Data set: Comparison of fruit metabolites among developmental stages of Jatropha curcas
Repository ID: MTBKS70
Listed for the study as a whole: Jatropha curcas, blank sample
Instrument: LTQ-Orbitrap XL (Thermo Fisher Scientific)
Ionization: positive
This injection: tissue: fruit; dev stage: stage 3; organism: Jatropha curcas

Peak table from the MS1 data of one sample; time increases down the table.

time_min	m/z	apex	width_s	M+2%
7.34	471.083	3.3e4	22	-
7.37	107.505	1.0e5	46	-
7.37	211.019	3.9e4	18	-
7.37	178.993	3.7e4	44	-
7.37	273.037	3.5e4	22	-
7.37	281.008	3.0e4	13	-
7.40	429.045	1.0e5	22	-
7.40	128.018	8.8e4	42	-
7.43	177.023	1.9e5	42	-
7.43	116.510	5.3e4	37	-
7.43	198.025	4.5e4	15	-
7.43	487.060	4.2e4	28	-
7.43	290.076	3.5e4	90	-
7.47	251.016	1.5e5	41	-
7.47	229.975	1.3e5	48	-
7.47	369.011	9.2e4	21	-
7.47	519.113	7.3e4	23	-
7.47	149.003	5.6e4	29	-
7.47	365.029	4.1e4	30	-
7.47	162.040	4.1e4	13	-
7.47	415.448	4.0e4	57	-
7.47	579.264	3.0e4	51	-
7.50	321.040	9.8e4	42	-
7.50	199.180	6.9e4	156	-
7.50	134.039	5.3e4	15	-
7.50	190.029	4.1e4	25	-
7.50	144.024	3.8e4	17	-
7.50	290.009	3.2e4	38	-
7.53	385.092	2.0e5	25	-
7.53	176.997	4.8e4	43	-
7.56	177.034	2.1e5	10	-
7.56	295.024	8.5e4	21	-
7.56	277.013	3.0e4	57	-
7.63	200.044	5.1e4	21	-
7.66	305.008	8.3e4	26	-
7.66	578.596	8.2e4	38	-
7.66	172.060	6.2e4	27	-
7.66	593.940	5.7e4	47	-
7.66	351.050	4.0e4	18	-
7.66	485.072	3.1e4	29	-
7.69	819.916	3.6e4	70	-
7.73	415.198	7.2e4	10	-
7.73	143.050	3.3e4	91	-
7.73	258.019	3.2e4	54	-
7.79	284.018	4.9e4	287	-
7.79	223.003	4.3e4	47	-
7.83	818.913	2.5e5	323	-
7.83	265.050	1.8e5	44	-
7.83	392.287	1.0e5	339	-
7.83	546.278	8.1e4	18	-
7.83	246.019	8.0e4	33	-
7.83	541.615	5.9e4	16	-
7.83	372.545	4.4e4	24	-
7.83	558.585	3.2e4	51	-
7.83	826.410	3.1e4	52	-
7.86	593.272	1.4e5	41	-
7.86	812.419	1.3e5	46	-
7.86	535.271	3.6e4	14	-
7.86	353.039	3.4e4	46	-
7.86	254.975	3.0e4	39	-
7.89	218.102	5.4e4	22	-
7.92	177.034	3.7e5	22	-
7.96	371.315	5.8e4	65	-
7.96	157.086	3.6e4	138	-
7.96	553.929	3.3e4	22	-
7.99	235.175	7.9e4	38	-
7.99	235.187	4.8e4	10	-
7.99	279.029	3.9e4	45	-
7.99	311.091	3.9e4	40	-
7.99	821.908	3.6e4	26	-
8.02	221.023	1.2e5	106	-
8.02	139.531	6.3e4	58	-
8.06	178.977	4.3e4	93	-
8.09	127.075	4.0e4	66	-
8.09	280.995	3.5e4	101	-
8.09	192.055	3.1e4	32	-
8.09	379.081	3.0e4	28	-
8.12	251.034	3.2e5	101	-
8.12	134.063	9.4e4	343	-
8.12	386.095	3.4e4	54	-
8.19	201.993	2.2e5	108	-
8.19	267.268	9.5e4	804	-
8.19	233.023	6.0e4	75	-
8.19	291.029	4.0e4	26	-
8.19	171.101	3.7e4	46	-
8.19	247.129	3.3e4	30	-
8.22	244.093	9.3e4	16	-
8.22	367.081	5.2e4	62	-
8.22	286.237	3.8e4	69	-
8.22	255.195	3.7e4	112	-
8.22	244.998	3.6e4	54	-
8.22	235.075	3.1e4	83	-
8.32	269.247	8.0e4	351	-
8.32	141.091	5.0e4	114	-
8.32	235.169	3.6e4	40	-
8.36	151.039	1.1e5	81	-
8.36	411.951	6.5e4	22	-
8.36	153.016	3.9e4	30	-
8.36	116.976	3.3e4	87	-
8.39	139.050	4.7e4	24	-
